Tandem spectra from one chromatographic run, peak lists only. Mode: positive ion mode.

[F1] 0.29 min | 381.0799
m/e;Intensity
164.109;7.1
173.030;5.6
191.040;5.7
203.053;100.0
204.059;6.0
212.128;8.4
230.139;15.3
297.146;16.8
345.167;10.9
381.080;17.3

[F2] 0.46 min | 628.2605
m/e;Intensity
143.118;13.9
171.113;14.6
221.129;73.1
249.125;38.4
251.140;32.3
261.125;16.5
279.135;19.3
382.163;100.0
394.161;17.2
412.173;35.5

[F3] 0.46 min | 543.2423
m/e;Intensity
182.119;7.6
201.124;11.0
219.135;14.4
295.166;35.5
297.146;100.0
298.150;13.0
325.177;6.9
327.156;16.1
345.167;12.3
363.180;8.5

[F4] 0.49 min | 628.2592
m/e;Intensity
143.118;14.7
221.129;70.3
249.125;42.2
251.139;33.5
261.124;14.8
279.135;20.7
382.162;100.0
383.165;25.6
394.161;18.5
412.173;30.6

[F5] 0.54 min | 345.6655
m/e;Intensity
85.028;35.3
97.029;30.1
105.035;100.0
110.071;79.6
163.076;83.9
194.120;50.5
212.132;45.0
230.142;83.9
234.125;93.8
235.121;30.5

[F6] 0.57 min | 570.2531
m/e;Intensity
96.045;30.4
212.093;25.2
229.120;25.0
246.145;16.5
307.131;20.9
324.157;100.0
325.157;21.3
337.140;19.9
354.167;35.9
372.179;23.1

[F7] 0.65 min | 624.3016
m/e;Intensity
187.109;4.3
230.139;5.3
378.206;23.9
379.208;5.3
392.193;5.3
408.216;5.0
426.227;5.1
540.010;10.4
588.280;10.0
622.033;100.0

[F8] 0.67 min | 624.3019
m/e;Intensity
230.140;7.2
378.205;29.0
379.209;6.9
392.194;7.7
408.217;6.8
426.227;6.1
540.011;10.4
588.281;11.8
606.289;5.4
622.034;100.0

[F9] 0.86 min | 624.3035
m/e;Intensity
187.109;7.5
230.141;9.2
378.207;35.3
379.209;8.0
392.197;10.2
408.219;8.2
426.228;8.2
540.011;10.1
588.284;18.9
622.035;100.0

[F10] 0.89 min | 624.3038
m/e;Intensity
187.109;9.4
230.141;12.3
378.206;40.6
379.210;9.2
392.197;12.7
408.217;10.7
426.228;10.2
540.011;9.7
588.283;21.7
622.035;100.0

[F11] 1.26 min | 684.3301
m/e;Intensity
196.136;19.8
230.143;15.1
277.195;36.1
305.191;21.0
325.144;24.0
438.231;100.0
439.234;27.3
450.232;28.3
468.241;55.8
469.244;16.7

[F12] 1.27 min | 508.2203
m/e;Intensity
122.061;16.6
138.056;17.0
165.067;18.6
205.137;21.8
233.132;28.6
293.152;27.3
311.164;16.8
337.110;100.0
338.114;17.8
394.169;26.3

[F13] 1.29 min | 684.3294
m/e;Intensity
230.142;15.2
277.196;39.2
305.191;22.3
307.208;14.1
325.145;15.1
438.232;100.0
439.233;27.9
450.231;23.4
468.241;42.1
469.245;17.3

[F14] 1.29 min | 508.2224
m/e;Intensity
122.061;34.3
205.135;19.3
216.089;25.7
233.132;57.7
293.154;50.5
311.166;27.0
337.109;100.0
338.113;21.8
394.170;29.4
454.192;21.1

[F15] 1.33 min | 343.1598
m/e;Intensity
86.101;5.3
105.036;100.0
106.040;5.2
110.074;6.8
163.078;93.2
164.082;14.3
166.126;6.7
183.101;8.7
184.136;22.0
202.147;4.9

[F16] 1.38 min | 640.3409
m/e;Intensity
196.137;11.1
230.145;11.7
277.195;66.5
278.199;13.8
305.191;29.8
307.206;16.5
394.241;100.0
395.242;20.8
424.253;39.6
425.259;11.4

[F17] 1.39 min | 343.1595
m/e;Intensity
105.036;96.8
106.039;11.2
149.062;6.2
163.078;100.0
164.083;10.6
166.126;11.1
183.104;5.7
184.136;29.3
202.148;8.1

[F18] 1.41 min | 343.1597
m/e;Intensity
105.035;98.9
106.038;8.9
110.074;4.6
163.078;100.0
164.080;15.4
166.127;15.4
184.137;21.9

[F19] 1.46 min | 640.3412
m/e;Intensity
164.110;14.5
196.136;14.4
230.142;10.2
277.196;59.0
305.192;30.6
307.206;14.8
394.242;100.0
395.245;25.5
406.241;14.2
424.253;41.2

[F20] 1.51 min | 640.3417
m/e;Intensity
164.110;13.7
196.137;22.9
230.143;17.4
277.196;57.7
305.192;27.6
307.207;20.7
394.242;100.0
395.245;21.5
406.244;17.6
424.253;43.8

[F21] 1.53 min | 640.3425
m/e;Intensity
164.110;16.5
196.137;27.0
230.143;19.0
277.197;63.2
305.192;30.0
307.207;23.4
394.242;100.0
395.245;24.2
406.242;18.2
424.253;46.2

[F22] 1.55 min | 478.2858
m/e;Intensity
164.110;23.2
212.133;66.1
230.142;100.0
231.147;19.4
248.154;22.5
277.197;36.4
307.209;23.1
325.218;29.6
394.242;29.6
424.254;18.8

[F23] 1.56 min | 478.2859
m/e;Intensity
164.111;17.6
194.121;17.0
196.138;13.1
212.133;51.3
230.143;100.0
248.154;18.7
277.197;34.0
325.219;26.3
394.242;20.3
424.253;21.1

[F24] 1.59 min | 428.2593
m/e;Intensity
86.098;9.8
127.126;13.0
133.063;9.8
155.121;79.3
169.137;40.3
183.116;100.0
184.121;9.6
197.134;9.6
225.114;10.4
230.144;17.3

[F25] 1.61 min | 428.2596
m/e;Intensity
98.098;8.1
127.126;18.3
133.065;7.9
155.121;70.3
169.137;41.4
183.116;100.0
197.131;6.5
212.132;6.5
230.144;11.7
341.157;7.2

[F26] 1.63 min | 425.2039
m/e;Intensity
139.042;34.6
155.121;71.2
164.110;19.0
169.137;60.8
181.100;15.2
183.117;100.0
223.099;45.7
225.113;16.6
230.142;36.5
341.160;26.8

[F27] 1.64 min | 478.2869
m/e;Intensity
164.110;27.0
196.138;15.3
212.133;56.6
230.144;100.0
248.155;17.3
277.197;40.6
307.207;15.1
325.219;30.2
394.243;26.2
424.254;15.3

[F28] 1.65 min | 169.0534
m/e;Intensity
69.000;13.8
98.037;6.2
102.973;4.7
109.031;6.3
111.010;100.0
112.014;6.5
124.015;5.8
126.034;30.4
141.058;43.0

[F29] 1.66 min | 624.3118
m/e;Intensity
235.149;9.4
263.145;11.0
378.212;9.4
540.018;10.0
558.028;4.1
622.043;100.0

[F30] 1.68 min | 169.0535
m/e;Intensity
69.000;9.7
111.010;100.0
112.013;4.8
124.017;5.5
126.034;30.7
141.057;36.8
142.060;6.7

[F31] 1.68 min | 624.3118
m/e;Intensity
235.149;12.1
263.145;12.4
378.212;11.3
540.017;9.9
622.043;100.0

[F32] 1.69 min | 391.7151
m/e;Intensity
116.074;26.5
129.105;30.2
198.114;28.2
212.133;20.0
216.127;30.9
230.145;100.0
248.155;19.5
307.176;19.8
309.187;41.6
355.198;23.1

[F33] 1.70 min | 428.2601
m/e;Intensity
98.099;7.8
125.110;26.3
127.126;17.9
133.064;12.4
153.106;18.3
155.122;61.6
169.137;35.6
181.101;34.0
183.117;100.0
197.135;8.4

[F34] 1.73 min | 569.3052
m/e;Intensity
164.111;12.6
196.139;16.4
230.144;10.1
245.191;7.8
323.204;100.0
324.207;17.6
353.216;18.0
371.227;19.0
389.237;14.8
533.285;5.9

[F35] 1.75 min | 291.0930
m/e;Intensity
84.083;14.7
119.053;7.7
123.047;64.1
130.089;50.7
139.042;100.0
147.047;17.4
161.064;15.9
165.058;10.7
179.073;7.0
207.070;10.3

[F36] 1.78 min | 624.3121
m/e;Intensity
116.073;4.3
235.150;21.4
263.145;22.7
265.161;7.5
293.157;7.1
378.211;18.2
408.224;5.6
540.018;10.8
558.031;4.6
622.044;100.0

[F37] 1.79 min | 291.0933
m/e;Intensity
84.084;20.2
123.047;60.3
130.089;100.0
139.042;89.4
140.046;9.2
147.048;18.9
161.066;19.2
165.059;7.8
207.070;7.0
261.036;6.5

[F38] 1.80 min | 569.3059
m/e;Intensity
164.111;16.3
196.138;27.3
230.144;14.4
245.192;12.5
323.205;100.0
324.208;20.9
353.215;17.9
371.227;26.3
389.238;21.4
533.283;8.7

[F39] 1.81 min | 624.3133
m/e;Intensity
235.150;22.3
263.146;25.5
265.161;8.0
283.172;5.1
293.157;7.5
378.211;20.9
379.214;4.6
408.222;7.1
540.018;10.3
622.044;100.0

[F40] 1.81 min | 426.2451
m/e;Intensity
125.110;75.2
133.064;9.6
153.106;68.9
154.109;8.4
155.122;20.3
169.137;14.9
181.101;100.0
182.105;11.0
183.117;30.9
265.149;6.9

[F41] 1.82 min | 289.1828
m/e;Intensity
84.083;26.1
123.047;26.4
130.090;100.0
131.091;6.1
139.043;50.1
147.047;16.1
161.065;4.6
199.031;4.4
217.044;12.1
235.056;10.5

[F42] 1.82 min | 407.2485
m/e;Intensity
164.111;35.4
194.123;11.6
196.138;13.8
200.133;10.5
212.133;37.4
230.143;100.0
231.147;11.6
323.205;66.5
371.228;33.7
389.232;12.1

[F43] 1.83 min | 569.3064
m/e;Intensity
164.111;16.4
196.138;29.1
230.145;18.1
245.192;13.9
323.205;100.0
324.209;19.5
353.216;20.1
371.227;25.5
389.238;20.7
533.285;9.9

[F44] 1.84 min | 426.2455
m/e;Intensity
125.110;65.3
133.064;5.9
153.106;71.0
154.109;5.4
155.122;16.2
169.138;8.7
181.102;100.0
182.103;9.3
183.118;19.7
265.149;7.6

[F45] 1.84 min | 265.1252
m/e;Intensity
84.047;23.6
91.057;100.0
120.083;19.1
130.054;71.2
136.080;9.5
147.093;13.3
157.081;8.5
175.091;62.7
176.095;8.6
203.086;22.4

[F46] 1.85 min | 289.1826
m/e;Intensity
84.083;27.2
123.046;30.5
130.089;100.0
131.091;11.4
139.042;39.7
147.047;7.9
199.031;13.2
207.066;7.3
217.045;20.0
235.057;14.5

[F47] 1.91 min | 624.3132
m/e;Intensity
235.150;30.5
263.146;30.2
265.161;12.3
283.173;7.0
293.158;10.8
378.213;26.2
379.216;6.3
408.224;9.5
540.019;10.2
622.045;100.0

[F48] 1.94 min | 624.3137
m/e;Intensity
116.073;6.5
235.150;31.2
263.146;30.2
265.162;12.5
283.172;7.4
293.157;11.3
378.213;25.8
408.224;9.8
540.020;11.1
622.046;100.0

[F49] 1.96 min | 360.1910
m/e;Intensity
81.038;12.4
88.044;5.5
105.036;74.5
163.080;100.0
164.082;10.0
165.084;5.9
167.076;6.5
181.061;7.2
186.079;6.1
217.045;7.0

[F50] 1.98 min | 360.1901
m/e;Intensity
81.036;12.1
84.085;5.1
105.037;68.8
152.111;5.4
163.079;100.0
164.084;18.1
181.052;7.6
182.084;9.9

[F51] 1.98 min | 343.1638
m/e;Intensity
105.036;87.1
106.040;11.4
163.080;100.0
164.083;12.7
185.084;5.8
319.067;9.9

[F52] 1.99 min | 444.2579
m/e;Intensity
86.100;15.6
114.095;35.9
125.110;12.2
133.065;18.8
143.121;30.7
153.107;16.7
171.118;68.9
181.102;28.6
199.113;100.0
200.116;13.9

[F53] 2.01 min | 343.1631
m/e;Intensity
105.036;91.6
106.040;7.1
140.078;4.6
153.059;9.5
163.080;100.0
164.083;16.2
181.056;5.2
185.086;11.2
319.066;5.6
320.067;5.1

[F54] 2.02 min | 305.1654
m/e;Intensity
105.037;1.6
122.037;1.2
131.005;1.4
137.063;26.7
138.066;3.3
151.042;1.5
167.036;1.4
197.018;1.3
215.029;1.9
305.165;100.0

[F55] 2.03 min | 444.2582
m/e;Intensity
86.099;11.7
114.095;31.0
133.065;18.8
143.121;33.9
153.107;7.8
171.118;52.8
181.102;17.6
185.134;9.4
199.113;100.0
200.116;7.7

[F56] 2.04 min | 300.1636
m/e;Intensity
85.043;9.2
86.099;7.6
89.062;5.5
113.039;7.1
113.110;19.1
137.063;17.8
141.106;100.0
142.108;9.4
169.101;18.0
211.113;44.4

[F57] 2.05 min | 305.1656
m/e;Intensity
95.051;1.4
123.046;1.8
137.064;27.9
138.069;3.5
153.072;1.3
215.027;1.2
305.166;100.0

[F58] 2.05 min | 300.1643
m/e;Intensity
85.042;9.3
89.061;5.9
96.084;4.2
113.038;10.3
113.110;18.3
137.063;15.9
141.106;100.0
142.111;6.8
169.101;15.5
211.113;39.4

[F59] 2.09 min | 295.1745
m/e;Intensity
86.100;4.2
91.057;12.5
119.052;13.2
136.079;100.0
137.083;12.7
215.028;5.1

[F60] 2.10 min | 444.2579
m/e;Intensity
86.100;13.1
114.094;40.4
125.111;8.5
133.065;19.4
143.122;33.5
171.118;66.3
181.103;15.7
185.134;11.1
199.114;100.0
200.118;15.5

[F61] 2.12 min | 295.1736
m/e;Intensity
91.056;12.8
119.054;14.0
136.080;100.0
137.085;7.4
215.031;4.4

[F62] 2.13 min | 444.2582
m/e;Intensity
86.100;15.5
114.095;38.9
133.065;17.5
143.122;40.1
153.107;9.5
171.118;61.6
181.102;18.7
185.134;9.5
199.114;100.0
200.118;11.3

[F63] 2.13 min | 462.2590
m/e;Intensity
188.098;100.0
206.108;19.5
212.134;24.0
235.152;65.8
236.154;21.4
263.146;36.2
265.161;18.0
283.174;96.9
284.179;17.3
301.183;26.1

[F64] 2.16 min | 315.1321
m/e;Intensity
102.095;10.5
105.037;40.2
130.069;6.0
149.064;100.0
150.068;10.0

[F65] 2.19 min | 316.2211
m/e;Intensity
102.095;20.6
105.037;41.5
123.120;7.6
149.064;100.0
150.068;11.1
316.221;4.2

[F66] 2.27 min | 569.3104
m/e;Intensity
164.112;11.7
196.139;15.4
230.146;6.6
245.194;10.1
277.200;6.2
323.207;100.0
324.210;20.3
353.219;13.1
371.230;15.6
389.241;8.8

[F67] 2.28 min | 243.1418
m/e;Intensity
84.048;89.3
85.049;4.2
86.100;100.0
87.102;4.6
95.053;8.2
129.072;11.2
132.105;14.3
181.058;4.4
197.136;12.6
215.029;6.8

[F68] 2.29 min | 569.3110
m/e;Intensity
164.113;13.5
196.140;21.0
230.146;8.8
245.194;12.5
323.208;100.0
324.211;18.0
353.219;14.1
371.230;17.8
389.241;11.9
533.289;6.3

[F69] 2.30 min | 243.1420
m/e;Intensity
84.048;98.1
85.051;6.6
86.100;100.0
87.104;8.5
95.052;6.4
129.071;17.9
132.106;25.6
197.136;19.7

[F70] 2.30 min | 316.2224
m/e;Intensity
81.073;6.0
102.095;53.3
105.037;36.1
115.043;5.3
123.121;17.1
128.111;6.0
149.065;100.0
150.068;8.8
316.223;11.1

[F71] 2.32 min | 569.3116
m/e;Intensity
164.113;12.6
196.140;25.2
230.147;9.4
245.195;13.8
323.208;100.0
324.211;19.6
353.219;17.7
371.231;22.4
389.242;13.3
533.290;8.2

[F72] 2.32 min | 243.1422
m/e;Intensity
84.048;100.0
86.100;83.8
129.069;12.4
132.106;14.4
152.113;4.9
169.137;4.8
197.137;22.0

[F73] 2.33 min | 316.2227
m/e;Intensity
81.073;6.2
84.084;5.5
102.095;71.6
105.038;38.9
115.043;9.7
123.121;23.0
128.111;9.0
149.065;100.0
150.068;11.1
316.222;11.7

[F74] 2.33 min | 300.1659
m/e;Intensity
85.043;13.1
96.086;4.3
113.038;4.8
113.111;20.5
141.107;100.0
142.110;6.2
169.103;15.5
211.115;39.7
212.117;4.9

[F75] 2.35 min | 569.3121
m/e;Intensity
164.113;12.8
196.140;27.3
230.147;9.6
245.195;14.8
323.208;100.0
324.212;19.3
353.220;17.8
371.231;22.3
389.242;14.0
533.290;8.1

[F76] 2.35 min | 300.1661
m/e;Intensity
85.044;9.4
96.084;7.4
113.111;23.1
141.108;100.0
142.110;8.0
169.103;15.3
211.115;44.4
212.118;4.3

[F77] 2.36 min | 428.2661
m/e;Intensity
86.100;13.0
98.100;6.6
127.128;15.6
133.065;11.4
155.124;74.7
169.139;45.5
183.119;100.0
184.121;10.5
197.136;18.2
243.144;8.2

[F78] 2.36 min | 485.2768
m/e;Intensity
84.049;10.3
86.101;15.8
129.071;18.5
132.107;45.1
197.135;100.0
198.138;11.5
211.115;8.9
225.132;11.0
243.141;64.2
244.148;8.6

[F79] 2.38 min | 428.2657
m/e;Intensity
86.101;12.3
98.100;8.0
127.127;18.0
133.065;7.7
155.123;72.4
156.126;6.6
169.139;46.1
183.119;100.0
184.122;10.8
197.135;12.6

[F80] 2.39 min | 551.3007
m/e;Intensity
164.112;20.4
196.140;33.7
230.148;18.8
245.196;17.5
323.208;89.2
324.211;20.6
337.118;100.0
338.121;24.4
365.150;27.0
371.235;16.4

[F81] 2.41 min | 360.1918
m/e;Intensity
86.099;14.2
102.059;17.1
105.037;75.4
116.074;19.5
128.112;54.2
130.055;11.3
163.081;100.0
164.084;13.1
167.075;15.9
191.077;14.2

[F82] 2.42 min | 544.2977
m/e;Intensity
86.101;7.0
116.075;8.3
191.092;21.6
211.114;9.1
213.130;100.0
214.132;14.4
219.087;28.1
268.173;16.7
332.176;31.9
337.119;25.4

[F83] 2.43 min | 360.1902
m/e;Intensity
86.099;12.3
102.059;9.3
105.037;47.5
116.077;12.3
128.112;100.0
130.054;9.9
163.082;64.4
167.078;13.9
191.078;11.0
208.104;10.4

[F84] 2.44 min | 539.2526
m/e;Intensity
213.131;6.4
218.101;44.1
219.103;5.3
246.096;5.6
331.188;6.3
337.121;7.0
359.184;6.9
377.195;100.0
378.198;27.6
539.255;4.2

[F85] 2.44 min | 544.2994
m/e;Intensity
116.075;10.8
191.091;19.2
213.131;100.0
214.135;9.4
219.088;27.8
233.173;9.4
268.174;17.9
300.167;10.0
332.176;26.4
337.117;31.7

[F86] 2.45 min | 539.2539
m/e;Intensity
213.133;6.1
218.100;47.3
219.100;6.4
246.098;5.0
331.188;10.7
337.119;6.5
359.185;5.3
377.196;100.0
378.199;22.2
539.260;6.6

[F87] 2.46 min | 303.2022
m/e;Intensity
98.100;28.5
98.980;11.4
112.080;8.3
116.077;5.8
123.051;6.5
128.111;11.8
141.108;6.4
144.107;100.0
151.047;5.7
301.157;5.3

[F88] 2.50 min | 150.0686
m/e;Intensity
77.042;22.7
91.057;4.2
95.053;16.0
96.071;6.4
105.039;100.0
106.045;5.4
107.052;5.3

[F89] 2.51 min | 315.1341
m/e;Intensity
105.038;43.1
149.066;100.0
150.069;10.5

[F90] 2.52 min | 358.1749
m/e;Intensity
86.100;12.1
105.037;29.2
139.055;42.6
163.082;36.4
166.129;25.2
167.051;26.4
181.066;11.6
184.141;31.3
209.063;100.0
227.076;30.8

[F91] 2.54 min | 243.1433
m/e;Intensity
84.048;100.0
86.100;72.8
95.054;8.9
132.107;23.2
152.115;6.2
197.136;13.9

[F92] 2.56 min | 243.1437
m/e;Intensity
84.048;100.0
85.050;4.4
86.100;65.7
132.107;21.0
197.136;8.9

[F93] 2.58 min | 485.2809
m/e;Intensity
84.049;6.9
86.101;20.4
132.107;74.4
197.137;87.2
198.139;11.9
209.087;7.8
225.133;8.0
243.144;100.0
244.148;14.8
301.085;25.5

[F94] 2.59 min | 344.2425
m/e;Intensity
89.064;100.0
105.038;68.9
133.092;88.2
139.984;6.4
157.996;7.9
163.083;68.5
164.086;10.4
177.121;22.9
186.155;36.3
327.215;8.5

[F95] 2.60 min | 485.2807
m/e;Intensity
84.049;11.2
86.100;20.1
132.107;51.2
197.137;70.8
198.141;8.7
209.087;40.9
225.132;9.7
243.144;77.2
301.086;100.0
302.087;13.0

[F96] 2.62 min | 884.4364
m/e;Intensity
217.128;100.0
309.121;12.2
330.217;16.3
339.133;25.6
422.210;25.1
452.222;45.2
638.331;13.0
650.308;11.3
668.341;28.4
866.425;21.6

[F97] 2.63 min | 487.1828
m/e;Intensity
132.107;4.5
151.092;4.7
209.087;36.1
243.089;4.9
301.085;100.0
302.087;16.0
303.085;4.6

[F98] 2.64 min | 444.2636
m/e;Intensity
86.100;18.0
114.096;37.3
133.066;20.5
143.124;38.6
153.109;8.9
171.120;63.8
181.104;15.9
185.136;9.9
199.116;100.0
200.119;9.9

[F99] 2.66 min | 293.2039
m/e;Intensity
81.075;9.0
84.086;11.8
99.048;8.2
102.096;56.9
123.121;41.2
128.111;7.5
139.045;13.7
145.056;51.2
202.115;100.0
203.120;7.6

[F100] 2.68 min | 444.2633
m/e;Intensity
86.100;17.4
114.096;42.1
133.066;22.2
143.124;34.5
171.120;64.8
181.105;19.5
185.136;15.8
199.116;100.0
200.120;11.4
246.157;9.5

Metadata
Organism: Homo sapiens
Acquired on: maXis
Preparation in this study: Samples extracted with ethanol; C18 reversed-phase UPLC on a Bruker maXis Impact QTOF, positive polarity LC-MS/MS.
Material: feces
Clinical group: healthy late preterm infant
Method: C18 RP-UPLC maXis Impact positive mode
Tags: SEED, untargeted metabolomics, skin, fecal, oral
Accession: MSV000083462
